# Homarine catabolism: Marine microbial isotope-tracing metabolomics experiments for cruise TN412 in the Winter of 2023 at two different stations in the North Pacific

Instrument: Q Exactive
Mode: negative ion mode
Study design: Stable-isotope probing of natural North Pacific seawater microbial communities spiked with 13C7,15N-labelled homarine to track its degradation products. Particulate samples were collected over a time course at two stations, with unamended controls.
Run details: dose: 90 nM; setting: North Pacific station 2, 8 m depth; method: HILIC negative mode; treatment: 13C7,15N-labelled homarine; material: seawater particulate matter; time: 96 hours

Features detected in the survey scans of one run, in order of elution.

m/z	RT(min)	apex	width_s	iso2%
96.044	1.62	5.4e4	13	-
164.065	1.62	4.7e4	14	-
147.056	1.62	4.6e4	14	-
121.101	1.62	4.5e4	5	-
327.218	1.64	1.4e5	13	-
221.118	1.64	1.1e5	13	-
278.148	1.64	9.0e4	17	-
235.134	1.64	8.1e4	11	-
207.567	1.64	7.7e4	8	-
201.078	1.64	7.4e4	18	-
349.166	1.64	4.8e4	8	-
155.107	1.64	4.7e4	13	-
118.040	1.65	4.7e5	21	-
122.035	1.65	4.2e5	14	-
90.009	1.65	2.9e5	14	-
96.056	1.65	2.2e5	20	-
144.056	1.65	2.0e5	18	-
133.040	1.65	1.9e5	13	-
149.046	1.65	1.8e5	18	-
172.062	1.65	1.8e5	21	-
161.046	1.65	1.5e5	11	-
160.051	1.65	1.4e5	13	-
199.134	1.65	1.3e5	12	-
216.089	1.65	1.3e5	9	-
135.055	1.65	1.3e5	12	-
119.024	1.65	1.2e5	16	-
187.062	1.65	1.1e5	20	-
202.073	1.65	1.1e5	16	-
228.089	1.65	9.7e4	10	-
115.029	1.65	9.5e4	18	-
142.040	1.65	9.1e4	12	-
164.046	1.65	8.6e4	10	-
151.062	1.65	8.2e4	16	-
92.032	1.65	8.1e4	33	-
135.030	1.65	7.6e4	27	-
176.046	1.65	7.5e4	5	-
178.062	1.65	7.2e4	7	-
188.057	1.65	7.1e4	27	-
204.089	1.65	5.9e4	19	-
166.062	1.65	5.9e4	26	-
143.035	1.65	5.8e4	16	-
211.134	1.65	5.7e4	12	-
237.089	1.65	5.4e4	13	-
313.145	1.65	5.3e4	9	-
111.044	1.65	4.9e4	15	-
227.105	1.65	4.7e4	6	-
218.105	1.65	4.3e4	9	-
206.559	1.67	1.8e5	11	-
195.041	1.67	9.1e4	8	-
129.015	1.67	9.0e4	6	-
199.043	1.67	7.8e4	5	-
337.166	1.67	5.1e4	15	-
227.093	1.67	4.8e4	9	-
179.071	1.68	1.8e5	6	-
279.124	1.68	1.2e5	9	-
280.164	1.68	1.1e5	9	-
135.081	1.68	1.0e5	9	-
199.097	1.68	1.0e5	10	-
326.206	1.68	7.6e4	14	-
205.087	1.68	6.7e4	13	-
225.007	1.68	5.6e4	6	-
221.082	1.68	5.4e4	7	-
319.155	1.68	4.3e4	11	-
195.102	1.70	1.9e5	13	-
163.076	1.70	1.1e5	8	-
177.091	1.70	9.1e4	11	-
143.070	1.70	5.8e4	12	-
341.197	1.70	4.8e4	15	-
130.040	1.71	4.6e5	17	-
365.197	1.71	3.5e5	27	-
138.066	1.71	2.5e5	22	-
89.013	1.71	1.6e5	15	-
311.140	1.71	7.1e4	9	-
134.059	1.71	6.8e4	29	-
176.057	1.71	6.6e4	14	-
196.062	1.71	6.3e4	8	-
176.082	1.71	5.7e4	24	-
68.024	1.71	5.3e4	8	-
163.112	1.71	5.0e4	13	-
237.113	1.71	4.6e4	5	-
505.193	1.71	4.3e4	12	-
319.140	1.73	3.8e5	8	-
277.145	1.73	3.5e5	18	-
207.102	1.73	2.9e5	8	-
61.017	1.73	2.7e5	6	-
297.171	1.73	1.7e5	11	-
197.118	1.73	1.2e5	8	-
173.022	1.73	1.2e5	6	-
101.023	1.73	5.6e4	13	-
125.071	1.73	5.1e4	17	-
325.202	1.74	2.7e5	26	-
283.155	1.74	1.4e5	10	-
293.140	1.74	7.7e4	20	-
201.089	1.74	5.3e4	12	-
212.235	1.74	4.5e4	8	-
214.080	1.76	1.7e5	153	-
295.155	1.76	1.5e5	13	-
119.049	1.76	7.0e4	8	-
113.060	1.76	6.2e4	8	-
114.935	1.76	5.5e4	9	-
251.129	1.76	4.8e4	11	-
179.034	1.78	1.2e5	6	-
137.046	1.78	4.5e4	12	-
277.156	1.79	2.8e5	11	-
151.076	1.79	1.2e5	8	-
223.097	1.79	7.0e4	12	-
107.049	1.79	6.0e4	18	-
214.969	1.81	1.3e5	7	-
223.134	1.81	7.1e4	25	-
377.161	1.81	6.6e4	34	-
148.112	1.81	4.6e4	45	-
185.082	1.82	1.6e5	9	-
160.083	1.82	6.6e4	6	-
183.102	1.84	1.6e5	13	-
139.075	1.84	1.4e5	8	-
111.044	1.84	8.5e4	9	-
151.039	1.84	6.5e4	12	-
141.091	1.84	6.0e4	15	-
137.096	1.84	5.8e4	15	-
193.087	1.84	5.3e4	12	-
185.118	1.85	8.2e4	17	-
159.007	1.85	7.6e4	9	-
151.062	1.85	7.1e4	25	-
61.027	1.85	7.0e4	32	-
165.019	1.85	5.9e4	9	-
71.013	1.85	5.8e4	12	-
197.081	1.87	3.0e5	7	-
157.010	1.87	1.0e5	6	-
153.091	1.87	9.1e4	27	-
419.208	1.87	8.9e4	17	-
329.234	1.87	8.3e4	11	-
109.065	1.87	5.8e4	11	-
138.066	1.89	1.6e5	5	-
291.161	1.89	9.8e4	12	-
685.775	1.89	5.8e4	19	-
202.952	1.89	5.0e4	5	-
119.035	1.89	4.9e4	8	-
146.965	1.90	5.4e4	15	-
314.209	1.90	5.2e4	16	-
129.091	1.92	2.9e5	7	-
209.118	1.92	9.8e4	20	-
201.149	1.92	8.7e4	6	-
155.071	1.92	6.8e4	10	-
329.125	1.92	5.2e4	7	-
125.071	1.92	4.7e4	8	-
214.082	1.93	1.4e5	10	-
137.060	1.93	1.1e5	6	-
225.077	1.93	5.2e4	11	-
146.024	1.93	4.6e4	9	-
171.102	1.95	3.6e5	17	-
181.086	1.95	2.9e5	7	-
242.176	1.95	2.0e5	9	-
369.228	1.95	9.2e4	16	-
135.044	1.95	8.3e4	8	-
253.108	1.95	6.7e4	10	-
421.172	1.95	6.7e4	13	-
176.082	1.95	5.4e4	19	-
146.054	1.95	5.1e4	19	-
185.027	1.96	1.6e5	6	-
145.086	1.96	9.2e4	5	-
61.036	1.96	7.9e4	19	-
151.076	1.96	4.5e4	7	-
261.128	1.98	9.0e4	15	-
112.984	1.98	8.7e4	6	-
124.971	1.98	4.3e4	6	-
138.066	1.99	1.6e5	22	-
76.987	1.99	1.6e5	8	-
300.193	1.99	9.3e4	10	-
213.963	1.99	7.4e4	6	-
348.388	1.99	5.4e4	20	-
221.082	1.99	5.0e4	12	-
212.132	1.99	5.0e4	149	-
127.075	1.99	4.9e4	8	-
166.062	1.99	4.5e4	15	-
182.090	1.99	4.4e4	5	-
129.055	2.01	2.0e5	13	-
263.140	2.01	1.0e5	14	-
397.187	2.01	6.3e4	6	-
199.073	2.01	6.0e4	28	-
76.003	2.01	5.7e4	12	-
184.007	2.01	4.6e4	29	-
227.092	2.03	3.5e5	12	-
191.057	2.03	5.3e4	15	-
149.082	2.03	5.2e4	8	-
114.935	2.03	4.6e4	26	-
209.082	2.04	5.9e4	16	-
202.952	2.04	5.5e4	4	-
227.105	2.04	5.0e4	17	-
250.037	2.04	4.3e4	16	-
300.182	2.06	1.4e5	8	-
154.087	2.06	7.5e4	55	-
229.156	2.07	2.7e5	14	-
224.985	2.07	9.6e4	5	-
117.045	2.07	6.0e4	61	-
187.073	2.07	5.6e4	10	-
212.017	2.07	4.9e4	23	-
738.758	2.07	4.3e4	14	-
125.060	2.09	1.4e5	6	-
135.030	2.09	6.4e4	10	-
473.283	2.09	5.4e4	13	-
171.138	2.09	5.2e4	23	-
157.011	2.09	4.8e4	8	-
255.088	2.10	4.9e4	6	-
211.097	2.10	4.9e4	18	-
237.089	2.10	4.5e4	13	-
179.038	2.12	1.4e5	5	-
137.023	2.12	9.5e4	6	-
199.007	2.12	7.2e4	6	-
316.167	2.12	5.9e4	14	-
99.044	2.12	4.6e4	9	-
230.159	2.12	4.4e4	7	-
193.108	2.13	1.6e5	6	-
105.055	2.13	1.2e5	6	-
367.213	2.15	4.4e5	16	-
149.060	2.15	3.3e5	7	-
152.046	2.15	1.0e5	4	-
138.019	2.15	9.4e4	9	-
330.204	2.15	7.2e4	19	-
375.130	2.15	7.0e4	13	-
93.045	2.15	5.2e4	28	-
94.004	2.15	4.6e4	6	-
138.030	2.15	4.4e4	10	-
136.051	2.16	3.8e5	23	-
122.035	2.16	2.8e5	41	-
159.067	2.16	2.7e5	41	-
161.083	2.16	1.4e5	9	-
174.078	2.16	1.2e5	10	-
158.046	2.16	9.5e4	19	-
107.037	2.16	9.4e4	29	-
147.030	2.16	7.3e4	8	-
287.129	2.16	6.6e4	7	-
191.093	2.16	6.5e4	17	-
211.073	2.16	5.7e4	11	-
239.105	2.16	5.4e4	16	-
134.059	2.16	5.3e4	14	-
230.105	2.16	5.2e4	34	-
155.035	2.16	5.1e4	25	-
218.105	2.16	4.9e4	17	-
179.057	2.16	4.6e4	6	-
185.118	2.18	9.7e4	9	-
215.093	2.18	8.1e4	12	-
153.055	2.18	4.5e4	11	-
171.011	2.20	4.3e5	6	-
283.119	2.20	9.6e4	11	-
83.013	2.21	1.3e5	7	-
301.202	2.21	4.3e4	7	-
74.990	2.23	3.8e5	5	-
92.021	2.23	1.9e5	5	-
305.125	2.23	1.2e5	7	-
93.000	2.23	1.1e5	5	-
93.018	2.23	1.0e5	5	-
286.177	2.23	4.9e4	15	-
299.187	2.23	4.9e4	9	-
247.112	2.24	5.3e4	5	-
61.017	2.26	4.0e5	10	-
98.955	2.26	3.0e5	8	-
131.070	2.26	1.8e5	5	-
205.087	2.26	1.8e5	5	-
84.027	2.26	9.0e4	8	-
213.043	2.26	7.8e4	5	-
211.912	2.26	7.5e4	6	-
113.060	2.26	5.5e4	7	-
291.124	2.26	4.8e4	11	-
61.017	2.27	2.9e5	7	-
157.086	2.27	2.3e5	8	-
193.087	2.27	1.5e5	4	-
327.135	2.27	1.1e5	5	-
111.080	2.27	8.9e4	5	-
165.091	2.27	8.8e4	5	-
357.215	2.27	8.7e4	5	-
316.188	2.27	8.4e4	6	-
127.075	2.27	6.5e4	5	-
80.916	2.27	5.3e4	41	-
115.050	2.27	4.7e4	18	-
431.244	2.29	4.0e5	5	-
199.105	2.29	4.0e5	5	-
398.210	2.29	3.6e5	5	-
136.051	2.29	3.2e5	10	-
293.151	2.29	3.1e5	5	-
381.192	2.29	2.5e5	7	-
139.006	2.29	2.4e5	4	-
173.118	2.29	2.1e5	4	-
235.109	2.29	2.1e5	5	-
379.177	2.29	2.0e5	5	-
169.086	2.29	1.8e5	4	-
115.039	2.29	1.7e5	5	-
383.208	2.29	1.7e5	6	-
291.109	2.29	1.7e5	5	-
397.187	2.29	1.6e5	5	-
143.070	2.29	1.5e5	5	-
297.171	2.29	1.3e5	5	-
111.044	2.29	1.3e5	4	-
293.140	2.29	1.3e5	5	-
399.203	2.29	1.2e5	6	-
245.103	2.29	1.1e5	4	-
195.066	2.29	1.0e5	7	-
183.066	2.29	1.0e5	5	-
395.171	2.29	1.0e5	8	-
129.018	2.29	9.3e4	4	-
137.060	2.29	9.0e4	5	-
265.120	2.29	9.0e4	4	-
151.039	2.29	8.6e4	13	-
313.166	2.29	7.9e4	6	-
196.028	2.29	7.7e4	4	-
309.135	2.29	7.7e4	6	-
122.071	2.29	7.5e4	16	-
241.072	2.29	7.4e4	8	-
223.097	2.29	7.3e4	7	-
239.092	2.29	6.9e4	6	-
272.162	2.29	6.7e4	4	-
87.008	2.29	6.7e4	26	-
127.039	2.29	6.6e4	5	-
181.086	2.29	6.6e4	8	-
112.051	2.29	6.6e4	5	-
71.013	2.29	6.3e4	25	-
97.028	2.29	6.2e4	7	-
85.040	2.29	5.7e4	23	-
207.102	2.29	5.7e4	8	-
311.150	2.29	5.6e4	8	-
123.044	2.29	5.4e4	7	-
137.046	2.29	5.3e4	8	-
151.076	2.29	5.1e4	8	-
225.077	2.29	4.9e4	5	-
221.082	2.29	4.8e4	5	-
107.049	2.29	4.8e4	25	-
78.918	2.29	4.7e4	36	-
139.076	2.29	4.6e4	5	-
110.024	2.29	4.6e4	15	-
112.985	2.29	4.3e4	14	-
403.213	2.29	4.2e4	5	-
201.124	2.30	3.3e5	5	-
199.061	2.30	1.7e5	5	-
199.097	2.30	7.8e4	4	-
413.182	2.30	7.3e4	5	-
257.103	2.30	7.1e4	4	-
267.124	2.30	7.0e4	4	-
135.970	2.30	6.8e4	21	-
345.171	2.30	6.8e4	7	-
315.181	2.30	5.2e4	4	-
187.098	2.30	4.7e4	24	-
208.110	2.32	3.5e5	7	-
233.103	2.32	2.8e5	4	-
141.055	2.32	1.4e5	5	-
179.071	2.32	1.0e5	6	-
417.229	2.35	7.5e4	8	-
117.928	2.35	6.6e4	25	-
209.045	2.36	1.1e5	8	-
159.102	2.36	8.2e4	10	-
265.129	2.38	2.3e5	7	-
124.001	2.38	5.0e4	13	-
118.941	2.40	4.5e4	13	-
61.036	2.41	5.9e4	27	-
99.044	2.43	4.2e4	25	-
206.046	2.46	1.1e5	70	-
170.996	2.46	4.9e4	35	-
61.017	2.47	3.8e5	10	-
612.797	2.47	2.0e5	31	-
212.236	2.47	4.4e4	9	-
579.811	2.49	6.7e4	34	-
214.082	2.50	1.5e5	17	-
665.779	2.56	7.8e4	6	-
337.906	2.56	4.7e4	27	-
95.975	2.59	4.7e4	14	-
113.023	2.61	4.1e5	14	-
122.035	2.63	3.5e5	5	-
147.030	2.63	9.1e4	5	-
237.089	2.63	5.9e4	17	-
211.073	2.63	5.5e4	20	-
272.019	2.64	6.7e4	92	-
80.964	2.66	3.5e5	8	-
110.024	2.67	4.2e4	12	-
771.744	2.69	4.5e4	10	-
61.002	2.70	2.0e5	11	-
139.050	2.72	4.8e4	9	-
199.062	2.72	4.3e4	6	-
136.051	2.73	4.7e5	7	-
110.035	2.73	3.7e5	19	-
122.035	2.73	3.0e5	6	-
76.987	2.73	2.1e5	5	-
116.024	2.73	1.6e5	6	-
76.003	2.73	6.5e4	6	-
166.062	2.73	5.7e4	11	-
85.040	2.73	4.5e4	12	-
112.051	2.73	4.4e4	7	-
187.073	2.73	4.3e4	9	-
61.017	2.75	1.7e5	10	-
632.793	2.75	7.9e4	24	-
146.054	2.75	5.0e4	15	-
146.046	2.75	4.6e4	9	-
212.019	2.77	4.3e4	11	-
137.071	2.77	4.3e4	16	-
718.762	2.78	9.4e4	11	-
559.815	2.78	8.1e4	32	-
184.007	2.78	4.7e4	9	-
114.935	2.78	4.5e4	12	-
61.017	2.83	3.8e5	9	-
90.009	2.83	3.1e5	28	-
133.040	2.83	1.7e5	4	-
185.083	2.83	1.3e5	44	-
200.057	2.83	6.6e4	15	-
